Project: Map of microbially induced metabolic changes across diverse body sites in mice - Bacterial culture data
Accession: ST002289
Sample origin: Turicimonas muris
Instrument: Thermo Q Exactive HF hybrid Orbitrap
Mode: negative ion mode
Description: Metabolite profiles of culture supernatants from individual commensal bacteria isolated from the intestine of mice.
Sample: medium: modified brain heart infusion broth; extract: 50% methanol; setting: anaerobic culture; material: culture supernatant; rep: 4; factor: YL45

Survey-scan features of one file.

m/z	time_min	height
100.926	0.05	1.5e4
100.926	0.10	1.5e4
118.004	0.11	1.5e4
100.914	0.12	1.3e4
100.914	0.19	1.9e4
115.897	0.19	1.7e4
100.926	0.19	1.6e4
212.936	0.21	8.2e3
171.946	0.24	1.5e4
100.914	0.35	1.8e4
115.897	0.38	1.6e4
115.897	0.41	1.7e4
100.926	0.45	1.6e4
233.154	0.46	8.4e3
374.243	0.49	3.7e4
135.894	0.51	6.7e4
153.868	0.51	5.5e4
297.732	0.51	5.3e4
239.128	0.51	4.4e4
295.735	0.51	4.4e4
444.085	0.51	3.4e4
155.865	0.51	3.1e4
132.900	0.51	2.6e4
137.891	0.51	2.0e4
410.175	0.51	1.6e4
261.774	0.51	1.6e4
281.247	0.51	1.5e4
263.771	0.51	1.5e4
225.797	0.51	1.2e4
305.763	0.51	1.2e4
307.760	0.51	1.2e4
228.853	0.51	1.1e4
227.794	0.51	8.1e3
409.309	0.53	1.3e4
155.939	0.53	8.5e3
169.833	0.55	6.2e4
167.836	0.55	6.1e4
132.867	0.55	3.4e4
180.066	0.55	2.7e4
169.834	0.55	2.3e4
293.175	0.55	2.2e4
171.831	0.55	1.9e4
134.865	0.55	1.8e4
119.907	0.55	1.7e4
171.830	0.55	1.7e4
257.818	0.55	1.2e4
194.081	0.55	9.5e3
136.862	0.55	9.3e3
100.952	0.57	2.9e4
163.897	0.57	2.7e4
115.943	0.57	2.5e4
129.936	0.57	2.1e4
137.024	0.57	1.7e4
212.936	0.57	1.6e4
202.907	0.57	1.5e4
141.001	0.57	1.1e4
213.014	0.57	1.0e4
109.040	0.57	8.7e3
157.011	0.58	8.1e4
138.019	0.58	6.3e4
90.933	0.58	6.2e4
131.071	0.58	6.0e4
194.923	0.58	5.2e4
235.925	0.58	5.2e4
148.918	0.58	4.8e4
500.782	0.58	4.6e4
102.948	0.58	4.6e4
330.103	0.58	4.2e4
101.941	0.58	4.0e4
201.957	0.58	3.9e4
97.931	0.58	3.8e4
139.944	0.58	3.5e4
188.949	0.58	3.4e4
84.009	0.58	3.3e4
87.008	0.58	3.0e4
243.967	0.58	2.6e4
111.020	0.58	2.6e4
184.934	0.58	2.4e4
92.929	0.58	2.2e4
260.915	0.58	2.1e4
83.931	0.58	1.9e4
136.051	0.58	1.8e4
258.915	0.58	1.8e4
498.782	0.58	1.8e4
101.924	0.58	1.8e4
502.778	0.58	1.7e4
164.071	0.58	1.7e4
180.972	0.58	1.4e4
144.942	0.58	1.2e4
181.939	0.58	1.1e4
163.039	0.58	9.8e3
159.066	0.58	9.8e3
200.092	0.58	9.6e3
161.045	0.58	9.2e3
256.936	0.58	9.0e3
225.896	0.58	8.9e3
270.941	0.58	8.9e3
138.889	0.58	8.8e3
191.928	0.58	8.7e3
338.858	0.58	8.7e3
412.052	0.58	8.6e3
336.857	0.58	8.6e3
529.800	0.58	8.3e3
172.946	0.58	8.2e3
179.891	0.58	8.1e3
248.959	0.58	7.8e3
255.134	0.58	7.7e3
128.959	0.59	8.1e4
102.956	0.59	4.5e4
145.931	0.59	3.5e4
189.920	0.59	3.1e4
137.035	0.59	2.8e4
84.990	0.59	2.8e4
117.019	0.59	2.4e4
158.081	0.59	2.2e4
543.779	0.59	2.1e4
180.899	0.59	2.0e4
116.035	0.59	2.0e4
136.894	0.59	1.7e4
188.932	0.59	1.7e4
133.014	0.59	1.6e4
299.918	0.59	1.5e4
104.953	0.59	1.4e4
215.867	0.59	1.3e4
254.878	0.59	1.1e4
142.050	0.59	1.1e4
102.019	0.59	9.6e3
136.909	0.59	9.5e3
217.864	0.59	9.2e3
205.839	0.60	6.0e4
207.836	0.60	5.3e4
244.849	0.60	4.3e4
246.846	0.60	4.1e4
209.833	0.60	1.8e4
125.873	0.60	1.4e4
248.843	0.60	1.1e4
129.055	0.60	1.1e4
92.928	0.60	8.5e3
269.836	0.63	1.3e4
271.834	0.63	1.3e4
295.778	0.63	7.9e3
291.784	0.64	2.1e4
131.944	0.64	1.7e4
169.833	0.65	2.2e4
230.868	0.65	2.1e4
298.855	0.65	1.4e4
156.012	0.65	1.2e4
180.102	0.67	5.5e4
166.050	0.67	4.7e4
141.019	0.67	4.1e4
138.019	0.67	3.1e4
123.008	0.67	2.6e4
100.926	0.67	2.5e4
159.011	0.67	1.2e4
150.055	0.68	7.1e4
192.928	0.68	5.1e4
146.923	0.68	4.5e4
195.113	0.68	2.8e4
194.923	0.68	1.9e4
351.845	0.68	1.1e4
157.011	0.69	6.2e4
110.035	0.69	4.4e4
152.035	0.69	4.2e4
102.956	0.69	3.8e4
139.944	0.69	3.5e4
200.092	0.69	3.1e4
84.990	0.69	2.8e4
184.934	0.69	2.4e4
213.888	0.69	2.2e4
200.128	0.69	1.6e4
90.933	0.69	1.4e4
92.928	0.69	1.3e4
180.972	0.69	1.3e4
104.953	0.69	1.1e4
169.863	0.69	1.1e4
178.050	0.69	9.9e3
146.982	0.69	9.8e3
150.889	0.69	9.3e3
161.045	0.69	9.0e3
251.921	0.69	8.7e3
94.925	0.69	8.3e3
182.988	0.70	7.9e4
295.735	0.70	7.5e4
187.097	0.70	7.2e4
201.801	0.70	7.1e4
140.035	0.70	6.2e4
193.815	0.70	3.9e4
100.914	0.70	3.9e4
329.232	0.70	3.8e4
141.020	0.70	3.4e4
146.927	0.70	2.8e4
115.897	0.70	2.5e4
191.019	0.70	2.4e4
128.928	0.70	2.3e4
228.993	0.70	2.1e4
145.050	0.70	2.1e4
212.910	0.70	2.0e4
160.841	0.70	1.9e4
229.097	0.70	1.9e4
162.838	0.70	1.7e4
144.890	0.70	1.7e4
202.881	0.70	1.6e4
215.885	0.70	1.6e4
144.066	0.70	1.3e4
314.833	0.70	1.2e4
73.970	0.70	1.2e4
255.821	0.70	1.1e4
305.763	0.70	9.7e3
225.112	0.70	9.1e3
307.760	0.70	8.7e3
84.938	0.70	7.8e3
199.850	0.72	5.7e4
334.744	0.72	5.1e4
253.793	0.72	4.6e4
232.824	0.72	4.3e4
100.915	0.72	4.3e4
100.952	0.72	4.1e4
102.937	0.72	3.5e4
255.790	0.72	3.1e4
353.717	0.72	3.0e4
121.004	0.72	2.4e4
115.944	0.72	2.4e4
139.001	0.72	2.2e4
269.787	0.72	2.1e4
218.816	0.72	2.0e4
355.714	0.72	1.8e4
144.891	0.72	1.7e4
218.824	0.72	1.7e4
144.955	0.72	1.7e4
290.852	0.72	1.7e4
271.784	0.72	1.5e4
369.712	0.72	1.5e4
228.853	0.72	1.4e4
263.771	0.72	1.3e4
354.717	0.72	1.2e4
254.793	0.72	1.2e4
263.821	0.72	1.1e4
498.782	0.72	1.1e4
257.818	0.72	1.1e4
430.028	0.72	9.5e3
543.779	0.72	9.1e3
176.071	0.72	8.6e3
183.855	0.72	8.6e3
250.814	0.72	8.2e3
165.077	0.72	8.1e3
256.790	0.72	8.1e3
238.814	0.72	7.6e3
245.848	0.73	6.2e4
273.901	0.73	5.2e4
202.856	0.73	4.6e4
232.931	0.73	4.3e4
100.945	0.73	3.8e4
242.853	0.73	3.2e4
100.952	0.73	3.2e4
193.929	0.73	3.1e4
205.914	0.73	2.8e4
307.879	0.73	2.7e4
205.885	0.73	2.2e4
300.783	0.73	1.9e4
219.832	0.73	1.4e4
220.813	0.73	1.4e4
141.923	0.73	1.4e4
198.873	0.73	1.1e4
331.855	0.73	1.1e4
188.941	0.73	1.1e4
291.784	0.73	1.0e4
107.993	0.73	9.1e3
293.781	0.73	8.9e3
199.864	0.73	8.6e3
94.004	0.74	7.8e4
176.874	0.74	2.6e4
115.897	0.74	2.2e4
400.700	0.74	2.2e4
303.988	0.74	1.7e4
230.868	0.74	1.7e4
229.936	0.74	1.6e4
397.705	0.74	1.2e4
106.986	0.74	1.2e4
328.777	0.74	1.2e4
158.900	0.74	1.1e4
499.625	0.74	1.1e4
131.944	0.74	1.0e4
390.868	0.74	9.3e3
383.705	0.74	8.8e3
399.700	0.75	4.8e4
416.702	0.75	4.0e4
186.924	0.75	1.9e4
140.931	0.75	1.5e4
516.627	0.75	1.0e4
257.855	0.75	9.6e3
98.956	0.75	8.2e3
183.929	0.75	8.1e3
137.937	0.75	7.7e3
316.777	0.76	5.7e4
226.829	0.76	4.8e4
284.840	0.76	1.1e4
253.911	0.76	8.8e3
275.832	0.78	4.7e4
299.775	0.78	2.0e4
277.830	0.78	2.0e4
185.895	0.78	1.6e4
137.904	0.78	1.3e4
314.783	0.78	9.7e3
256.845	0.78	9.1e3
273.977	0.78	8.6e3
218.851	0.78	7.8e3
183.897	0.79	4.0e4
217.853	0.79	3.3e4
57.975	0.79	2.0e4
206.903	0.79	1.6e4
214.858	0.79	1.6e4
154.980	0.79	1.5e4
185.894	0.79	1.1e4
325.183	0.79	8.2e3
311.167	0.79	7.9e3
159.868	0.79	7.6e3
249.807	0.80	4.7e4
294.830	0.80	1.9e4
161.913	0.80	1.3e4
235.895	0.80	1.1e4
228.798	0.80	8.7e3
108.935	0.82	7.4e4
61.988	0.82	7.2e4
178.880	0.82	7.1e4
224.802	0.82	7.1e4
318.736	0.82	6.6e4
138.019	0.82	5.3e4
217.017	0.82	4.2e4
157.872	0.82	3.9e4
121.913	0.82	3.5e4
151.947	0.82	3.4e4
215.001	0.82	3.3e4
180.878	0.82	3.1e4
110.933	0.82	3.0e4
157.870	0.82	2.9e4
226.801	0.82	2.8e4
121.029	0.82	2.5e4
190.842	0.82	2.2e4
234.831	0.82	2.2e4
93.009	0.82	2.2e4
152.925	0.82	1.6e4
98.906	0.82	1.5e4
226.799	0.82	1.2e4
159.886	0.82	1.1e4
378.699	0.82	1.0e4
192.840	0.82	9.9e3
64.945	0.82	9.4e3
120.996	0.82	9.2e3
154.923	0.82	8.2e3
218.851	0.82	8.2e3
199.850	0.83	4.2e4
293.175	0.83	1.4e4
215.845	0.83	1.2e4
109.040	0.83	9.7e3
228.123	0.84	6.5e4
100.926	0.84	5.7e4
189.920	0.84	5.6e4
131.071	0.84	3.7e4
101.941	0.84	3.3e4
127.039	0.84	3.2e4
97.931	0.84	2.5e4
454.983	0.84	2.2e4
187.097	0.84	1.9e4
299.160	0.84	1.9e4
136.051	0.84	1.7e4
83.930	0.84	1.6e4
106.041	0.84	1.5e4
160.918	0.84	1.2e4
200.850	0.84	1.1e4
101.924	0.84	1.1e4
150.889	0.84	8.4e3
138.055	0.85	3.0e4
117.055	0.85	2.5e4
145.931	0.85	2.3e4
124.040	0.85	1.3e4
173.081	0.85	1.3e4
498.782	0.85	7.8e3
145.050	0.87	5.0e4
125.024	0.87	3.8e4
329.232	0.87	2.5e4
110.024	0.87	2.0e4
146.927	0.87	2.0e4
162.055	0.87	1.6e4
236.816	0.88	5.3e4
235.819	0.88	3.7e4
245.848	0.88	2.3e4
232.824	0.88	1.9e4
122.024	0.88	1.8e4
334.744	0.88	1.6e4
269.787	0.88	1.3e4
218.824	0.88	9.0e3
140.035	0.89	3.3e4
110.035	0.89	2.2e4
184.061	0.89	8.9e3
100.952	0.90	2.4e4
214.086	0.90	1.4e4
289.972	0.90	8.7e3
225.112	0.90	8.5e3
229.032	0.92	7.5e4
161.045	0.92	6.7e4
